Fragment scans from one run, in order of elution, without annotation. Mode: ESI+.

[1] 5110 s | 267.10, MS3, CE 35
96.998:34 | 249.257:17 | 262.322:100

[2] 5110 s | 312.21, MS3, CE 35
111.906:30 | 164.065:18 | 199.189:3 | 227.066:100

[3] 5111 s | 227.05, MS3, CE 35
141.110:4 | 169.051:21 | 196.975:62 | 199.045:100 | 209.138:8

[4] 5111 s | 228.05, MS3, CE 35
141.977:3 | 169.089:9 | 170.062:35 | 197.216:9 | 198.108:58 | 199.996:100 |
210.017:10

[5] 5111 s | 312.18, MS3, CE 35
112.000:32 | 163.999:20 | 165.237:3 | 212.969:32 | 227.100:100

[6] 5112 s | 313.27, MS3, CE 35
111.957:15 | 113.034:13 | 165.267:12 | 227.107:10 | 228.078:100 | 260.113:11 |
285.494:5

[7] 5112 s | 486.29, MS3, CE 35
166.121:42 | 225.138:10 | 278.860:7 | 286.261:6 | 307.201:11 | 312.307:6 |
322.145:19 | 327.146:33 | 331.075:12 | 357.338:34 | 359.283:27 | 364.130:13 |
373.238:82 | 401.239:100 | 403.396:19 | 444.331:47 | 458.356:35 | 468.262:20

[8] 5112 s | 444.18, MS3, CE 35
204.031:5 | 235.804:3 | 246.066:3 | 284.316:11 | 300.879:3 | 301.533:4 |
305.311:4 | 322.330:47 | 331.155:100 | 333.286:9 | 359.171:53 | 361.166:25 |
408.825:2

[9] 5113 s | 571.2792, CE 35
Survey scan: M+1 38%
166.139:5 | 201.032:4 | 286.156:34 | 312.340:3 | 330.963:2 | 336.305:3 |
357.232:5 | 364.149:3 | 373.225:4 | 401.220:8 | 442.286:3 | 444.202:77 |
449.422:10 | 458.319:17 | 486.281:100 | 499.238:3 | 552.219:6 | 553.363:4

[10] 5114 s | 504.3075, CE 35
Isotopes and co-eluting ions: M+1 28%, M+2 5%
271.337:3 | 289.202:4 | 363.301:63 | 443.077:6 | 486.250:100

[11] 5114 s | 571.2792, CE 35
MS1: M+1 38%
166.061:4 | 201.059:5 | 286.216:26 | 287.302:6 | 312.143:4 | 357.151:7 |
364.273:5 | 373.068:3 | 401.143:6 | 442.414:4 | 444.226:73 | 445.300:23 |
449.240:6 | 450.311:3 | 458.248:14 | 459.400:5 | 486.228:100 | 487.295:32

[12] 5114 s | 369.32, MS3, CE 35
137.098:6 | 267.228:100

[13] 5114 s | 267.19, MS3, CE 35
111.106:29 | 249.025:100

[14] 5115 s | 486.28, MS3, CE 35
158.927:5 | 279.047:13 | 286.441:26 | 291.277:6 | 310.112:5 | 312.061:19 |
322.165:6 | 322.812:6 | 355.299:9 | 357.250:29 | 359.040:6 | 364.310:21 |
373.254:59 | 401.166:100 | 403.265:7 | 444.299:22 | 458.391:23 | 468.349:12

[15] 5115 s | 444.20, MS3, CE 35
114.883:3 | 140.045:2 | 149.052:9 | 185.404:3 | 203.941:10 | 208.962:4 |
212.918:3 | 270.354:2 | 284.203:26 | 291.040:4 | 294.026:2 | 305.178:4 |
312.694:4 | 322.358:34 | 331.139:100 | 333.386:22 | 359.094:87 | 361.263:30

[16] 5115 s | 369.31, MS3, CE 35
109.022:2 | 122.996:2 | 167.118:3 | 192.873:3 | 249.023:7 | 267.150:100 |
285.278:7

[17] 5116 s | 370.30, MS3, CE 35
250.120:9 | 267.544:65 | 268.278:100

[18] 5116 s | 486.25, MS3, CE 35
165.155:4 | 173.142:4 | 177.297:4 | 187.034:4 | 207.302:5 | 221.255:4 |
253.272:3 | 271.355:47 | 289.413:97 | 303.333:2 | 316.698:4 | 332.464:46 |
362.648:4 | 425.599:3 | 435.523:3 | 443.357:100 | 467.824:10 | 468.556:5

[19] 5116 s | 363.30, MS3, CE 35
118.990:5 | 120.881:8 | 131.091:11 | 159.075:8 | 163.036:5 | 170.996:7 |
173.112:12 | 177.120:7 | 187.013:10 | 191.166:7 | 201.227:7 | 205.176:10 |
215.092:8 | 221.437:6 | 271.315:100 | 273.268:7 | 289.398:14 | 299.477:5

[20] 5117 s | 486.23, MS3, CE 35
140.096:5 | 213.151:11 | 235.826:5 | 260.366:8 | 279.015:7 | 286.161:5 |
298.273:8 | 312.236:19 | 327.065:5 | 347.469:5 | 357.230:30 | 364.174:14 |
373.174:27 | 401.203:100 | 442.129:21 | 444.340:20 | 458.341:26 | 468.236:13

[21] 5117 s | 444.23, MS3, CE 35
149.062:8 | 152.055:3 | 209.213:6 | 213.273:3 | 218.197:3 | 236.774:2 |
256.101:3 | 272.260:7 | 274.837:2 | 284.138:12 | 300.996:4 | 322.323:14 |
331.242:100 | 333.135:13 | 359.240:73 | 361.252:9 | 361.879:4

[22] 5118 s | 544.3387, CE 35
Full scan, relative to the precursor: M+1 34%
183.985:67 | 526.457:100

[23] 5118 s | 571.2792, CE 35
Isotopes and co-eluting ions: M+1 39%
201.019:3 | 286.243:19 | 312.211:4 | 322.047:4 | 338.237:3 | 357.251:5 |
359.193:3 | 364.245:8 | 401.276:9 | 442.216:5 | 444.300:91 | 449.274:8 |
458.283:16 | 486.257:100 | 552.258:4 | 553.092:2

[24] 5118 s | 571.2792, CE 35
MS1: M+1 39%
201.138:8 | 286.188:20 | 287.265:4 | 312.261:3 | 357.148:7 | 364.323:3 |
373.214:2 | 401.201:8 | 442.289:4 | 444.235:70 | 445.249:25 | 449.327:8 |
450.335:3 | 458.227:14 | 459.390:5 | 486.205:100 | 487.290:31 | 554.381:3

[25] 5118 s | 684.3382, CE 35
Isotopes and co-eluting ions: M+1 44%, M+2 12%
570.579:6 | 571.307:100 | 665.400:4 | 666.345:3

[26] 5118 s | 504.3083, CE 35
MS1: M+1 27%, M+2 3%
271.274:4 | 289.225:3 | 363.375:70 | 443.227:5 | 486.336:100

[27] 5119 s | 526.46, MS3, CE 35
173.184:11 | 181.049:100 | 183.303:3 | 185.326:14 | 191.127:3 | 201.228:3 |
203.221:39 | 211.442:7 | 213.373:6 | 227.529:12 | 235.195:22 | 241.081:11 |
269.310:48 | 330.448:24 | 467.426:73 | 508.267:12

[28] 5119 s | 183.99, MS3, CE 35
59.935:9 | 85.996:100 | 124.926:35 | 166.071:8

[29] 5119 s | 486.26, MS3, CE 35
164.006:5 | 201.055:20 | 278.960:13 | 286.339:25 | 312.427:10 | 325.351:7 |
326.960:7 | 328.939:9 | 338.300:11 | 343.210:7 | 357.209:26 | 359.140:9 |
364.192:6 | 373.262:54 | 401.297:100 | 403.178:13 | 444.346:16 | 458.425:22

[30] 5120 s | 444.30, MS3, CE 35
164.201:3 | 167.640:6 | 208.983:5 | 270.051:6 | 284.235:30 | 305.186:5 |
322.314:23 | 331.182:93 | 333.148:11 | 359.154:100 | 360.981:6 | 361.615:2

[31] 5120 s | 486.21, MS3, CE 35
211.016:17 | 223.163:9 | 279.246:9 | 285.984:11 | 293.228:7 | 297.751:6 |
312.139:13 | 331.217:11 | 354.997:7 | 357.179:52 | 358.194:6 | 364.232:28 |
373.187:72 | 385.284:15 | 401.134:100 | 402.095:16 | 444.107:12 | 458.129:23

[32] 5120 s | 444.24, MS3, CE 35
209.328:6 | 216.487:3 | 237.137:2 | 247.364:2 | 270.237:3 | 271.153:6 |
292.964:2 | 301.183:5 | 313.155:5 | 321.347:10 | 322.215:55 | 329.258:6 |
331.004:90 | 332.607:29 | 333.228:30 | 334.149:5 | 359.088:100 | 361.148:33

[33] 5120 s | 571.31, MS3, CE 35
166.151:11 | 286.126:17 | 298.142:4 | 357.435:6 | 364.009:4 | 375.311:3 |
401.109:10 | 431.217:6 | 442.015:2 | 444.235:52 | 449.103:9 | 458.478:2 |
486.158:100 | 500.370:4

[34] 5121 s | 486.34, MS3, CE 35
148.853:4 | 158.834:2 | 161.158:3 | 172.970:4 | 205.209:7 | 226.926:2 |
242.803:3 | 271.345:42 | 289.194:100 | 299.339:3 | 303.160:3 | 332.422:43 |
345.386:3 | 388.655:3 | 424.986:3 | 425.588:5 | 443.235:55 | 468.532:3

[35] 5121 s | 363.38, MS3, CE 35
105.101:8 | 119.083:12 | 121.104:4 | 131.082:7 | 145.138:13 | 149.045:11 |
156.902:5 | 159.155:9 | 161.136:16 | 173.139:11 | 175.165:6 | 177.187:5 |
179.356:5 | 189.299:5 | 205.116:28 | 271.330:100 | 273.357:8 | 289.342:16

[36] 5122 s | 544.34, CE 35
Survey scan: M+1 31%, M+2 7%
184.043:68 | 526.395:100

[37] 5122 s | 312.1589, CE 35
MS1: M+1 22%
111.895:8 | 164.088:3 | 227.035:100

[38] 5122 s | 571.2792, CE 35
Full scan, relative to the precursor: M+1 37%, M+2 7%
200.992:3 | 286.145:20 | 287.255:2 | 312.311:4 | 336.283:2 | 357.198:7 |
364.322:4 | 373.257:3 | 401.213:6 | 442.207:5 | 444.262:70 | 445.317:25 |
449.417:10 | 450.474:2 | 458.260:15 | 459.378:3 | 486.241:100 | 487.332:26

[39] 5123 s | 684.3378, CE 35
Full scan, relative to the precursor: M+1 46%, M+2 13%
553.242:3 | 571.260:100 | 572.101:2 | 638.432:5 | 665.630:5

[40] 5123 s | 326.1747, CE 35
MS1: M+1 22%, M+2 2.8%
98.032:12 | 131.021:3 | 134.936:4 | 161.055:11 | 165.070:31 | 173.072:3 |
187.090:6 | 204.072:25 | 213.036:9 | 225.107:6 | 227.138:100 | 229.218:7 |
237.162:9 | 255.105:98 | 257.148:9 | 269.285:6 | 283.796:3 | 297.146:4

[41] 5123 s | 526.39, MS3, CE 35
156.884:11 | 171.132:15 | 181.060:100 | 187.311:19 | 199.174:11 | 199.892:9 |
213.265:13 | 269.236:64 | 271.500:9 | 444.467:15 | 467.088:50 | 467.740:23

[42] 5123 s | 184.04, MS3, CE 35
59.872:11 | 86.007:100 | 124.909:63 | 165.977:12

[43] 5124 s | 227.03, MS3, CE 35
169.056:36 | 196.973:61 | 199.110:100 | 209.057:7

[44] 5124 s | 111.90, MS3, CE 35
68.925:100 | 70.225:4 | 84.023:17 | 99.791:3

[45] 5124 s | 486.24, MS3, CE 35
263.171:5 | 276.203:10 | 279.023:8 | 286.309:9 | 312.210:15 | 331.174:7 |
343.249:6 | 357.159:53 | 359.308:11 | 373.251:27 | 384.228:6 | 401.168:100 |
402.311:9 | 403.229:8 | 442.217:9 | 444.472:14 | 458.409:21 | 468.337:8

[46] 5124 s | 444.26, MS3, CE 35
148.811:13 | 237.341:3 | 270.328:5 | 275.111:3 | 284.220:21 | 305.264:5 |
306.226:2 | 309.488:2 | 317.607:6 | 322.279:41 | 323.277:5 | 331.118:100 |
332.083:7 | 333.192:16 | 343.105:4 | 359.177:91 | 360.058:14 | 361.080:14

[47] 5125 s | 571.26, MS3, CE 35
250.978:8 | 260.269:5 | 286.137:9 | 312.504:4 | 329.049:4 | 336.289:7 |
357.326:20 | 364.040:7 | 373.156:6 | 401.361:5 | 444.377:73 | 449.090:5 |
449.809:13 | 457.158:3 | 458.374:4 | 486.243:100 | 499.053:7 | 500.357:5

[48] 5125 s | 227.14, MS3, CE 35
134.952:7 | 148.824:2 | 159.142:2 | 169.060:24 | 172.936:2 | 178.961:4 |
185.033:30 | 197.055:100 | 199.101:15

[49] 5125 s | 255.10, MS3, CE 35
133.019:2 | 169.118:10 | 171.308:3 | 173.003:2 | 179.067:5 | 185.348:2 |
197.105:18 | 199.030:10 | 207.034:20 | 211.094:25 | 213.058:17 | 225.044:20 |
227.148:100 | 237.163:74

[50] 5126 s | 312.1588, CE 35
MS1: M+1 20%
112.034:7 | 164.099:4 | 227.066:100

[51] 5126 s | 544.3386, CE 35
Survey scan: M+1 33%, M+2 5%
183.955:71 | 526.409:100

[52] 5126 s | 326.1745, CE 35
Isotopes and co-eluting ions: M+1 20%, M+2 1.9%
97.950:10 | 135.004:3 | 148.926:2 | 160.910:10 | 165.120:22 | 184.970:3 |
187.020:3 | 197.129:7 | 199.140:4 | 204.184:25 | 213.135:9 | 225.131:3 |
227.137:83 | 229.166:5 | 237.208:6 | 255.092:100 | 257.177:8 | 284.127:3

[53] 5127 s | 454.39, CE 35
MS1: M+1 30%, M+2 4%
143.948:3 | 157.089:5 | 162.849:4 | 167.151:3 | 181.200:4 | 241.191:6 |
255.119:9 | 269.087:4 | 275.219:8 | 283.264:8 | 297.229:10 | 311.264:8 |
313.346:34 | 325.302:10 | 339.052:5 | 363.896:5 | 395.193:15 | 436.240:100

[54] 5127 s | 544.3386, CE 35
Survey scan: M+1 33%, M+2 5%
184.002:64 | 185.044:4 | 526.438:100 | 527.466:31

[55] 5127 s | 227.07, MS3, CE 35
140.980:3 | 168.983:30 | 197.012:65 | 199.033:100 | 209.097:8

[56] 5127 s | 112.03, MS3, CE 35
66.838:12 | 68.775:100 | 82.867:6 | 83.986:15

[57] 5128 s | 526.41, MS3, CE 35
162.931:2 | 181.098:100 | 187.131:3 | 201.011:8 | 203.575:13 | 222.194:11 |
467.404:10

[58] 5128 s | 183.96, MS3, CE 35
70.996:2 | 81.029:6 | 86.008:100 | 124.959:33 | 165.954:3

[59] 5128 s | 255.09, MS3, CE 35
169.070:14 | 172.925:5 | 179.097:3 | 184.986:6 | 186.987:2 | 194.575:2 |
197.134:34 | 199.028:15 | 207.116:28 | 211.176:3 | 213.172:12 | 222.081:6 |
225.066:25 | 227.199:100 | 237.148:97

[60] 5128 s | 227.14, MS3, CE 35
134.860:6 | 141.202:2 | 169.102:15 | 181.014:3 | 185.033:21 | 186.037:4 |
197.069:100 | 199.184:6

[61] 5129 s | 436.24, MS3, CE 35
282.326:21 | 393.143:100 | 418.349:3

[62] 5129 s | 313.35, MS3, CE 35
117.199:64 | 123.183:51 | 164.800:58 | 239.177:100

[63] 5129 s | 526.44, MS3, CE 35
157.049:11 | 171.021:10 | 181.032:100 | 213.208:6 | 234.905:10 | 241.347:41 |
269.352:17 | 467.281:47 | 498.520:15

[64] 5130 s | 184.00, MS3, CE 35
59.888:8 | 71.102:3 | 85.966:100 | 124.942:42 | 166.083:9

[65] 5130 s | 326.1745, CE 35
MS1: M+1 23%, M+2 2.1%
97.971:13 | 130.914:3 | 161.000:13 | 164.995:31 | 174.980:3 | 185.029:4 |
187.038:3 | 197.048:5 | 198.999:6 | 204.136:18 | 213.250:6 | 225.130:5 |
227.113:94 | 229.180:15 | 237.148:5 | 255.091:100 | 257.241:9 | 284.239:3

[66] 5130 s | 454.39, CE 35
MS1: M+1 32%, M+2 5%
163.151:3 | 181.176:3 | 195.169:3 | 212.915:2 | 241.105:5 | 255.056:5 |
269.176:5 | 275.291:10 | 283.185:12 | 297.241:8 | 311.277:10 | 313.378:35 |
325.282:9 | 339.158:5 | 353.106:2 | 393.128:4 | 395.319:20 | 436.208:100

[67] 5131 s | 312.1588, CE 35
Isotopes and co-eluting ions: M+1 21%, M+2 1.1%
111.970:7 | 164.120:3 | 227.035:100

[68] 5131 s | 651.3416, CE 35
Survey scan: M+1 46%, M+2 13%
326.172:100

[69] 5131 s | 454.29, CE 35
156.990:3 | 205.182:5 | 209.247:3 | 241.169:10 | 251.199:3 | 254.948:5 |
269.148:13 | 275.301:13 | 283.151:11 | 293.358:17 | 297.222:8 | 311.132:11 |
313.343:41 | 325.166:8 | 339.174:7 | 393.267:5 | 395.215:17 | 436.263:100

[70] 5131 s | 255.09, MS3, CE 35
148.970:4 | 169.035:24 | 179.173:4 | 185.164:3 | 196.940:30 | 199.237:10 |
207.113:39 | 208.951:2 | 211.115:7 | 213.083:24 | 221.978:2 | 225.162:46 |
227.104:82 | 237.132:100

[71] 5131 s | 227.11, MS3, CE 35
134.905:2 | 160.964:4 | 169.094:23 | 171.635:4 | 172.772:5 | 178.991:5 |
185.055:21 | 186.164:3 | 197.143:100 | 199.020:8 | 212.112:2

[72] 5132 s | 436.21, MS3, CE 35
266.639:6 | 282.531:7 | 313.524:37 | 393.240:100

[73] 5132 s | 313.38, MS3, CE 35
96.913:42 | 109.259:8 | 112.934:57 | 116.982:75 | 123.371:29 | 124.864:47 |
155.226:43 | 164.966:19 | 239.066:47 | 257.368:100 | 295.217:11

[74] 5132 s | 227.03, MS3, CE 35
141.040:4 | 168.942:31 | 197.005:62 | 199.028:100 | 209.034:3

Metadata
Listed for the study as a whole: food metagenome, blank sample
Mass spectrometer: LTQ-FT (Thermo Fisher Scientific)
Run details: organism: food metagenome; food: Pork sausage Vienna
Title: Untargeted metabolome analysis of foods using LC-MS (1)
